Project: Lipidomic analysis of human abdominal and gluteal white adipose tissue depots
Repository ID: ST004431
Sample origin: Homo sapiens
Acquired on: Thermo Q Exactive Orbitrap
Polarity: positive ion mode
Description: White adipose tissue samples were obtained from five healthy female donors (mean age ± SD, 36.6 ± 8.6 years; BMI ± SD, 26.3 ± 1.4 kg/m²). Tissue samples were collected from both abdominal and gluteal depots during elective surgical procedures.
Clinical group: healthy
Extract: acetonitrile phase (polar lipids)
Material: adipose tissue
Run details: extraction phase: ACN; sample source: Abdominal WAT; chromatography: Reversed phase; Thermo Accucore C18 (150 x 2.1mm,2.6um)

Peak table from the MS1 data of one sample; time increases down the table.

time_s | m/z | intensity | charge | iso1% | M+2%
576 | 385.1787 | 6.4e4 | - | - | -
576 | 441.7888 | 6.2e4 | - | - | -
579 | 445.3683 | 1.8e5 | - | - | -
579 | 504.8605 | 8.8e4 | - | - | -
579 | 670.4573 | 8.1e4 | - | - | -
579 | 268.2124 | 7.6e4 | - | - | -
582 | 659.2878 | 1.3e5 | - | - | -
584 | 862.6254 | 4.4e5 | - | - | -
584 | 814.5712 | 2.8e5 | - | - | -
584 | 922.4791 | 1.5e5 | - | - | -
584 | 719.6296 | 1.4e5 | - | - | -
584 | 702.5392 | 1.3e5 | - | - | -
584 | 370.1289 | 9.5e4 | - | - | -
584 | 390.3225 | 9.0e4 | - | - | -
587 | 898.5543 | 4.4e5 | 1 | 56 | -
587 | 854.4889 | 4.0e5 | 1 | 39 | -
587 | 732.6083 | 3.6e5 | - | - | -
587 | 739.5971 | 3.6e5 | - | - | -
587 | 725.6237 | 3.6e5 | - | - | -
587 | 603.5351 | 3.4e5 | - | - | -
587 | 704.6610 | 2.8e5 | - | - | -
587 | 778.0633 | 2.8e5 | - | - | -
587 | 771.6201 | 2.6e5 | - | - | -
587 | 846.5424 | 2.6e5 | - | - | -
587 | 774.5429 | 2.2e5 | - | - | -
587 | 796.5104 | 2.0e5 | - | - | -
587 | 755.0673 | 1.7e5 | - | - | -
587 | 1120.7560 | 1.4e5 | 1 | 111 | -
587 | 772.5128 | 1.2e5 | - | - | -
587 | 353.2691 | 1.0e5 | - | - | -
587 | 257.1904 | 8.9e4 | - | - | -
590 | 889.5295 | 5.3e5 | - | - | -
590 | 755.0375 | 3.5e5 | - | - | -
590 | 929.5197 | 2.5e5 | - | - | -
590 | 940.5269 | 1.9e5 | - | - | -
590 | 856.5815 | 1.7e5 | - | - | -
590 | 828.6151 | 1.6e5 | - | - | -
590 | 852.5044 | 1.6e5 | - | - | -
590 | 829.6189 | 1.5e5 | - | - | -
590 | 863.5134 | 1.5e5 | - | - | -
590 | 389.2548 | 1.5e5 | - | - | -
590 | 862.5053 | 1.4e5 | - | - | -
590 | 813.4975 | 1.2e5 | - | - | -
590 | 432.3326 | 1.0e5 | - | - | -
590 | 285.2427 | 8.9e4 | - | - | -
590 | 251.0007 | 7.5e4 | - | - | -
592 | 532.4704 | 5.1e5 | - | - | -
592 | 510.4886 | 4.4e5 | - | - | -
592 | 779.5785 | 2.1e5 | - | - | -
592 | 845.5062 | 1.8e5 | - | - | -
592 | 851.5041 | 1.6e5 | - | - | -
592 | 287.1489 | 1.2e5 | - | - | -
595 | 385.3466 | 4.5e5 | - | - | -
595 | 654.5684 | 1.2e5 | - | - | -
598 | 806.0612 | 4.3e5 | 1 | 78 | -
598 | 328.2567 | 8.3e4 | - | - | -
601 | 864.5173 | 4.7e5 | - | - | -
601 | 891.5470 | 4.3e5 | - | - | -
601 | 768.0461 | 4.3e5 | - | - | -
601 | 1172.3389 | 4.0e5 | - | - | -
601 | 984.5139 | 3.8e5 | - | - | -
601 | 824.5458 | 3.6e5 | - | - | -
601 | 942.5428 | 2.4e5 | - | - | -
601 | 757.0561 | 2.1e5 | - | - | -
601 | 637.9707 | 1.3e5 | - | - | -
601 | 362.2901 | 1.2e5 | - | - | -
601 | 277.2167 | 1.0e5 | - | - | -
601 | 342.3731 | 9.3e4 | - | - | -
603 | 710.5138 | 3.9e5 | - | - | -
603 | 878.5212 | 3.6e5 | 1 | 52 | -
603 | 781.6290 | 2.4e5 | - | - | -
603 | 371.3270 | 1.1e5 | - | - | -
603 | 255.2322 | 1.1e5 | - | - | -
603 | 261.1113 | 9.0e4 | - | - | -
606 | 690.5079 | 5.5e5 | 1 | 38 | -
606 | 784.4869 | 3.7e5 | - | - | -
606 | 900.5039 | 3.5e5 | - | - | -
606 | 522.5980 | 3.1e5 | 1 | 37 | -
606 | 906.4978 | 1.8e5 | 1 | 89 | -
606 | 923.4877 | 1.5e5 | - | - | -
606 | 933.5204 | 1.4e5 | - | - | -
606 | 798.6463 | 1.1e5 | - | - | -
606 | 300.2019 | 9.7e4 | - | - | -
606 | 593.9452 | 9.6e4 | - | - | -
609 | 974.4846 | 1.1e5 | - | - | -
609 | 565.3867 | 1.1e5 | - | - | -
609 | 265.1804 | 9.3e4 | - | - | -
611 | 519.4392 | 2.0e5 | - | - | -
611 | 756.5911 | 1.6e5 | - | - | -
611 | 739.5755 | 1.6e5 | - | - | -
611 | 368.8831 | 1.3e5 | - | - | -
611 | 294.2406 | 1.1e5 | - | - | -
611 | 290.8665 | 8.0e4 | - | - | -
614 | 700.5749 | 2.8e5 | - | - | -
614 | 430.2440 | 1.4e5 | - | - | -
614 | 294.9390 | 1.3e5 | - | - | -
614 | 385.2100 | 1.1e5 | - | - | -
614 | 464.3742 | 1.1e5 | - | - | -
614 | 682.5986 | 9.7e4 | - | - | -
614 | 302.1444 | 8.6e4 | - | - | -
